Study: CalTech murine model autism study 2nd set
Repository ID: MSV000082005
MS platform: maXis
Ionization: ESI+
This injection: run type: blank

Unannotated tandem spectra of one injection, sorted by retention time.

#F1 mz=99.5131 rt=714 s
strong (>30%): 97.0103
medium (5-30%): 79.0001 87.0029 88.0053 96.0014 96.8974 98.0071

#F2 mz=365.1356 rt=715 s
strong (>30%): 365.1364
medium (5-30%): 149.0217 221.0823 272.2168 312.2509 336.9828 338.8511 342.8548 347.3239 361.1552

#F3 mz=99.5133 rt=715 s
strong (>30%): 92.9478 97.0093
medium (5-30%): 88.0039 88.0549 89.0011 96.9756 98.0059

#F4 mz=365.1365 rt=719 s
strong (>30%): 365.1344
medium (5-30%): 149.0223 235.0731 239.0129 311.2182 317.1979 354.7162 363.3040
weak (<5%): 150.0309 281.8711

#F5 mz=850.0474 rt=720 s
strong (>30%): 808.0032
medium (5-30%): 543.9569 655.9785 675.9741 809.0071 847.5963 850.0496
weak (<5%): 175.9775 184.0722 810.0123

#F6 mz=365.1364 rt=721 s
strong (>30%): 365.1346
medium (5-30%): 97.0337 115.0779 144.9784 149.0224 249.2522 324.1700 338.7885 342.1964 363.2456

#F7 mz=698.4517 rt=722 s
strong (>30%): 698.4545
medium (5-30%): 87.0457 258.1635 298.0922 299.0588 355.0793 371.1039 445.1120 695.9693 696.4762

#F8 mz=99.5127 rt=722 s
strong (>30%): 88.0042 96.0102 97.0102 98.0073
medium (5-30%): 79.0007 86.0083 96.9892 97.0730 97.1252

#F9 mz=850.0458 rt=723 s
strong (>30%): 808.0014 850.0492
medium (5-30%): 355.0665 356.0697 371.0985 675.9746 809.0024
weak (<5%): 299.9269 445.1264 695.9895

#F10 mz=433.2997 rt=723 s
strong (>30%): 213.0073 229.0022 433.2988
medium (5-30%): 194.9975 197.0119 198.9923 210.9927 214.9868 247.0130 267.0916

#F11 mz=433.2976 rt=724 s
strong (>30%): 213.0067 433.2983
medium (5-30%): 194.9939 197.0113 198.9903 214.9872 228.9990 231.0194 232.9999 247.0133

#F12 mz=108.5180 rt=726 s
strong (>30%): 97.0109 98.0143
medium (5-30%): 94.9451

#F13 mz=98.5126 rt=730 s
strong (>30%): 88.0028 97.0120

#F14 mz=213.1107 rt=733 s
strong (>30%): 213.1101
medium (5-30%): 129.9344 130.0897 132.0100 132.0536 146.0578 148.8390 158.0130 165.9566 167.0440

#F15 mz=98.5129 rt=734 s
strong (>30%): 97.0098
medium (5-30%): 86.0066 87.0050 88.0059 95.9493

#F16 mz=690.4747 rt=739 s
strong (>30%): 690.4699
medium (5-30%): 687.9958 688.4892
weak (<5%): 81.0310 99.0798 101.0973 123.0427 157.1222 235.1551 293.2009

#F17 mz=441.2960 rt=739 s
strong (>30%): 441.2938
medium (5-30%): 85.1012 128.0525 164.1586 175.0309 190.9291 211.8682 233.1134 315.1554 331.8014

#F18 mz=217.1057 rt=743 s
strong (>30%): 217.1035
medium (5-30%): 90.9778 98.0611 133.9308 135.9318 169.9503 174.9495 192.9597 193.0857 194.9688

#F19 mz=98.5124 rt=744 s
strong (>30%): 79.0149 86.0077 88.0014 97.0087

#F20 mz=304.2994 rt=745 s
strong (>30%): 304.3000
medium (5-30%): 84.9398 107.9673 162.9082 173.0326 302.2778
weak (<5%): 85.1007 155.0679 175.9572 193.9782

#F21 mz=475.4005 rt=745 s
strong (>30%): 171.0134 475.4004
medium (5-30%): 137.0096 155.0192 172.0174 223.1177 239.1123 407.2973 433.2990 473.2900

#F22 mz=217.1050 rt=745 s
strong (>30%): 217.1053
medium (5-30%): 133.9303 151.9464 153.9391 169.9524 171.9493 174.0773 174.9563 192.9656 198.1528

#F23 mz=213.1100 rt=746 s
strong (>30%): 130.0883 213.1094
medium (5-30%): 77.0401 98.1070 130.9310 148.9484 162.0242 167.0457 170.1917 195.1147

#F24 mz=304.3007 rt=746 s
strong (>30%): 304.3003
medium (5-30%): 279.8966 282.1790 283.1748
weak (<5%): 185.0485 195.0611 203.0223 206.9187 221.1065 259.0533

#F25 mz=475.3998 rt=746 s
strong (>30%): 475.3994
medium (5-30%): 155.0199 171.0162 223.1233 229.0007 239.1131 433.2996 434.2998 472.3361 473.3065

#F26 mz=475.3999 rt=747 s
strong (>30%): 171.0146 475.4016
medium (5-30%): 153.0040 155.0171 172.0144 239.1106 433.3085 435.3082 473.2930 473.3481

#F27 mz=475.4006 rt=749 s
strong (>30%): 155.0194 171.0140 475.3987
medium (5-30%): 121.0148 137.0064 153.0037 172.0103 239.1157 391.3061 473.2917

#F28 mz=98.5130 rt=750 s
strong (>30%): 88.0041 97.0095
medium (5-30%): 87.0030 95.0118

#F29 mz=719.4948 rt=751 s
strong (>30%): 719.4937
medium (5-30%): 157.1204 717.0188 717.5135
weak (<5%): 99.0808 429.2825 467.3686 715.5196 716.5029 716.5426

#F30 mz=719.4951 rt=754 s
strong (>30%): 719.4929
medium (5-30%): 716.5145 717.0211 717.5146
weak (<5%): 99.0815 157.1210 200.1151 708.4901 715.5281 716.9647
